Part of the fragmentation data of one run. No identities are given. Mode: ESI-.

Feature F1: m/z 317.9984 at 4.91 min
<peaks>
72.0109 (146)
106.0485 (335)
107.0478 (432)
131.0426 (49)
218.0254 (999)
218.0524 (49)
219.0266 (49)
220.0217 (885)
</peaks>

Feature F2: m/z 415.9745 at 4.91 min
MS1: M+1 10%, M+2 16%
<peaks>
72.0061 (14)
106.0427 (29)
107.0478 (58)
116.0694 (29)
218.0233 (999)
219.0266 (153)
220.0175 (662)
221.0170 (14)
</peaks>

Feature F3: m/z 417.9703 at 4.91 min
<peaks>
59.0138 (24)
79.9599 (40)
124.0075 (999)
125.0110 (16)
156.9931 (16)
218.0254 (152)
219.0266 (24)
220.0238 (165)
221.0296 (16)
221.9874 (24)
</peaks>

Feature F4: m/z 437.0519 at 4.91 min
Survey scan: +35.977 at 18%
<peaks>
59.0138 (101)
106.0413 (16)
107.0522 (34)
124.0075 (65)
141.0165 (159)
142.9772 (21)
156.9896 (34)
218.0212 (999)
219.0203 (12)
437.0543 (12)
</peaks>

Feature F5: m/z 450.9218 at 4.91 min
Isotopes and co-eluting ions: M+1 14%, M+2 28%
<peaks>
59.0138 (707)
156.9896 (999)
</peaks>

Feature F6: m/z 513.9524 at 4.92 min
<peaks>
59.0127 (13)
116.0679 (20)
156.9967 (20)
217.0016 (13)
218.0233 (999)
219.0203 (33)
220.0217 (278)
221.0212 (13)
221.0296 (13)
316.0002 (51)
318.0016 (144)
</peaks>

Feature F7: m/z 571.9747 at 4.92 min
<peaks>
156.9931 (24)
180.0620 (132)
218.0192 (999)
219.0287 (16)
220.0155 (12)
278.0432 (150)
316.0002 (970)
316.9951 (27)
376.0041 (12)
413.9727 (25)
</peaks>

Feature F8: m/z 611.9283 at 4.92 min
<peaks>
116.0694 (182)
156.9879 (84)
158.9854 (34)
214.0477 (431)
215.0521 (34)
216.0423 (67)
216.9996 (34)
217.0079 (17)
218.0233 (870)
219.0182 (51)
219.9863 (17)
220.0196 (236)
221.0254 (17)
312.0263 (51)
316.0002 (999)
316.9951 (84)
317.9991 (752)
318.9821 (34)
371.9580 (34)
413.9498 (34)
413.9784 (67)
415.9792 (67)
</peaks>

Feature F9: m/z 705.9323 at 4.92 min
<peaks>
59.0138 (24)
116.0740 (130)
156.9896 (465)
157.9965 (16)
158.9907 (86)
214.0477 (999)
215.0562 (40)
216.0443 (202)
218.0150 (32)
220.0134 (24)
254.9699 (59)
256.9594 (24)
312.0238 (148)
314.0300 (59)
315.9977 (92)
317.9991 (40)
352.9370 (48)
354.9381 (32)
367.9904 (24)
410.0026 (88)
411.9909 (111)
449.9380 (40)
</peaks>

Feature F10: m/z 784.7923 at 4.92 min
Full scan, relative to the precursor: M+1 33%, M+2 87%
<peaks>
59.0116 (35)
116.0710 (46)
156.9879 (97)
158.9942 (35)
214.0497 (257)
215.0541 (23)
216.0423 (58)
294.9009 (46)
312.0188 (35)
313.0224 (23)
314.9745 (23)
352.9423 (23)
354.9381 (23)
373.0537 (23)
392.8807 (464)
393.8812 (35)
409.9940 (46)
411.9795 (23)
471.0192 (23)
490.8568 (999)
491.8567 (46)
588.8326 (306)
</peaks>

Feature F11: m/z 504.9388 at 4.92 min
<peaks>
106.0427 (31)
107.0478 (63)
114.0528 (31)
119.0524 (63)
136.0797 (16)
156.9896 (16)
163.0344 (63)
180.0658 (799)
211.0017 (221)
212.0009 (16)
212.0337 (31)
218.0254 (999)
219.0162 (16)
220.0155 (16)
308.9734 (16)
</peaks>

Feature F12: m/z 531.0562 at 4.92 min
<peaks>
72.0121 (25)
107.0536 (25)
116.0694 (245)
156.9914 (13)
163.0326 (13)
180.0658 (543)
210.9955 (38)
214.0518 (25)
218.0233 (999)
219.0266 (38)
278.0316 (25)
278.0550 (25)
315.9903 (38)
335.1068 (161)
373.0265 (25)
373.0537 (112)
</peaks>

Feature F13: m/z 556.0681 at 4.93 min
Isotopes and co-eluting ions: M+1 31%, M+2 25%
<peaks>
59.0127 (290)
116.0740 (92)
141.0132 (31)
156.9879 (999)
157.9895 (62)
158.9925 (31)
159.9667 (31)
164.0731 (62)
180.0696 (154)
202.0365 (62)
218.0254 (530)
262.0592 (31)
262.0705 (31)
278.0386 (31)
300.0313 (379)
315.9903 (31)
335.0965 (154)
357.9225 (62)
359.9431 (31)
360.0311 (92)
360.0497 (62)
373.0510 (62)
</peaks>

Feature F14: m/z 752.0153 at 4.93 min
<peaks>
59.0116 (67)
116.0694 (67)
124.0075 (67)
156.9914 (999)
214.0477 (67)
216.0464 (67)
218.0233 (861)
221.9895 (67)
254.9721 (269)
300.0192 (134)
316.0002 (201)
352.9449 (611)
373.0564 (134)
397.9997 (336)
413.9669 (134)
450.9101 (134)
455.9098 (134)
457.8740 (336)
477.0214 (134)
495.9788 (336)
553.8826 (134)
555.8718 (201)
</peaks>

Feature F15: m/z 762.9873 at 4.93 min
<peaks>
116.0740 (195)
156.9949 (788)
158.9818 (98)
158.9942 (98)
214.0497 (999)
215.0562 (195)
216.0423 (195)
254.9654 (195)
271.0725 (195)
271.1003 (486)
272.1100 (98)
273.1052 (293)
312.0238 (195)
352.9449 (195)
369.0802 (195)
409.9969 (390)
412.0052 (195)
457.8710 (195)
467.0479 (195)
469.0208 (195)
469.0573 (390)
507.0077 (195)
</peaks>

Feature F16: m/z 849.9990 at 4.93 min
<peaks>
116.0664 (73)
156.9914 (768)
214.0497 (219)
216.0547 (73)
254.9654 (292)
271.1072 (365)
300.0143 (146)
352.9476 (999)
354.9408 (146)
398.0053 (219)
413.9727 (146)
437.0396 (146)
450.9161 (405)
495.9756 (394)
511.9681 (146)
553.8892 (219)
555.8420 (219)
555.8619 (219)
593.9411 (146)
593.9753 (146)
632.0553 (146)
653.8382 (146)
</peaks>

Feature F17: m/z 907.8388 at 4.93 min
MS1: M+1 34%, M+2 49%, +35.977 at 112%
<peaks>
124.0091 (224)
156.9896 (168)
221.9769 (280)
316.0052 (168)
319.9541 (224)
352.9396 (224)
413.9812 (224)
415.9706 (168)
417.9446 (999)
495.9788 (168)
513.9507 (224)
515.9213 (906)
515.9468 (224)
551.8837 (168)
553.8958 (224)
611.9129 (224)
613.9062 (373)
613.9306 (224)
649.8417 (224)
651.8815 (618)
711.9180 (280)
749.8531 (280)
</peaks>

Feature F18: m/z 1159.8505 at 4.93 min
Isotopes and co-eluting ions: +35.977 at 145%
<peaks>
116.0755 (106)
221.9769 (106)
352.9449 (106)
417.9302 (159)
450.9191 (106)
511.9395 (106)
511.9649 (106)
515.9053 (106)
553.8760 (106)
609.9333 (340)
609.9611 (159)
651.8564 (106)
663.0215 (106)
670.9506 (106)
707.8597 (106)
707.9046 (999)
707.9420 (212)
805.8972 (663)
805.9251 (265)
903.8793 (792)
1001.7980 (159)
1001.8603 (371)
</peaks>

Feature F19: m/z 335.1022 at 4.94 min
<peaks>
41.9961 (14)
72.0097 (42)
74.0232 (14)
93.0345 (70)
106.0413 (42)
107.0420 (42)
107.0478 (42)
116.0740 (566)
119.0494 (175)
136.0732 (14)
163.0434 (351)
180.0639 (999)
218.0233 (222)
220.0259 (14)
229.1242 (14)
237.0095 (14)
</peaks>

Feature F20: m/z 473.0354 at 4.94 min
<peaks>
93.0345 (14)
116.0694 (31)
119.0509 (14)
156.9896 (14)
163.0362 (23)
180.0658 (308)
218.0212 (999)
220.0259 (18)
278.0456 (23)
315.9952 (42)
</peaks>

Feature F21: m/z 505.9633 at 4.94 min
<peaks>
59.0116 (71)
114.0543 (722)
115.0589 (47)
156.9967 (205)
163.0326 (24)
180.0696 (320)
211.0017 (95)
212.0316 (692)
212.0562 (47)
213.0374 (47)
218.0212 (999)
219.0266 (24)
220.0280 (24)
278.0245 (24)
278.0526 (71)
315.9853 (47)
316.0127 (47)
</peaks>

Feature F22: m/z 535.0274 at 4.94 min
<peaks>
59.0149 (101)
114.0603 (80)
141.0165 (999)
142.0211 (20)
142.9722 (40)
143.0293 (40)
156.9984 (306)
157.9930 (20)
158.9889 (60)
180.0715 (40)
212.0316 (101)
218.0212 (493)
219.0203 (20)
220.0196 (40)
238.9952 (20)
254.9676 (20)
437.0631 (322)
438.0507 (20)
474.9981 (80)
475.1818 (20)
475.2186 (20)
</peaks>

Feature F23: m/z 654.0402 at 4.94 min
<peaks>
59.0170 (163)
124.0013 (122)
141.0182 (163)
156.9967 (999)
157.9877 (41)
158.9854 (41)
202.0445 (41)
218.0233 (163)
221.9811 (81)
238.9995 (81)
254.9676 (81)
260.0363 (41)
300.0289 (203)
301.0301 (41)
316.0078 (122)
352.9502 (122)
355.9289 (41)
355.9501 (41)
357.9438 (41)
397.9913 (122)
398.0137 (204)
437.0455 (81)
</peaks>

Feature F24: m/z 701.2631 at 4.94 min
<peaks>
59.0106 (127)
114.0513 (127)
156.9879 (999)
180.0583 (127)
210.9894 (127)
211.0037 (253)
212.0255 (646)
214.0518 (127)
254.9676 (253)
254.9766 (127)
269.0774 (127)
300.0192 (380)
301.0349 (127)
308.9882 (253)
310.0092 (380)
316.9977 (127)
341.1528 (127)
346.9361 (127)
352.9502 (253)
376.1377 (253)
407.9935 (253)
437.0484 (127)
</peaks>

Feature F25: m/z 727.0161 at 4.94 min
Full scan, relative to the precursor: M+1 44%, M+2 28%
<peaks>
156.9861 (251)
212.0357 (188)
214.0497 (126)
218.0233 (188)
278.0316 (63)
300.0192 (63)
315.9977 (999)
316.0227 (124)
317.0102 (126)
335.1016 (188)
373.0537 (785)
374.0395 (126)
413.9841 (601)
432.8169 (126)
469.0086 (126)
471.0253 (849)
472.0230 (188)
475.0011 (126)
568.9844 (188)
569.0180 (188)
701.2284 (126)
701.2767 (126)
</peaks>

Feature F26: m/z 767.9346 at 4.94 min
<peaks>
156.9861 (32)
218.0233 (85)
278.0456 (32)
279.0423 (21)
315.9977 (637)
316.9977 (21)
373.0645 (21)
376.8956 (21)
413.9755 (999)
414.9825 (65)
471.0253 (21)
471.0558 (21)
473.9666 (21)
474.8848 (53)
474.9950 (32)
511.9490 (484)
512.9478 (32)
512.9637 (21)
572.9733 (21)
609.9125 (32)
609.9472 (32)
701.2545 (21)
</peaks>

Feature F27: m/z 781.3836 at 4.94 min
<peaks>
156.9949 (95)
214.0456 (95)
218.0171 (95)
218.0295 (95)
298.1529 (95)
315.9977 (477)
317.0002 (95)
389.9174 (95)
413.9784 (995)
414.9653 (95)
414.9854 (95)
467.9867 (191)
471.0253 (95)
474.8756 (191)
511.9268 (191)
511.9490 (381)
751.3583 (999)
751.3776 (531)
752.3948 (191)
763.3497 (191)
763.3768 (286)
781.3909 (649)
</peaks>

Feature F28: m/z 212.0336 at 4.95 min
<peaks>
59.0181 (82)
68.0555 (16)
86.0278 (11)
114.0588 (999)
</peaks>

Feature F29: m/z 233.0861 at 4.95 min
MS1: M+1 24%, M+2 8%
<peaks>
59.0192 (74)
114.0543 (999)
147.0670 (74)
</peaks>

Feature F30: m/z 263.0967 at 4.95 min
<peaks>
59.0127 (13)
145.0496 (19)
147.0687 (999)
</peaks>

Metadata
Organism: Homo sapiens
MS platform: ABI Sciex 6600 TripleTOF
This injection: strain: PLC/PRF/5 (PLC) hepatocellular carcinoma cell line; material: Cultured cells; genotype: wild type; chromatography: HILIC; ACQUITY UPLC BEH Amide (100 x 2.1mm,1.7um)
Project: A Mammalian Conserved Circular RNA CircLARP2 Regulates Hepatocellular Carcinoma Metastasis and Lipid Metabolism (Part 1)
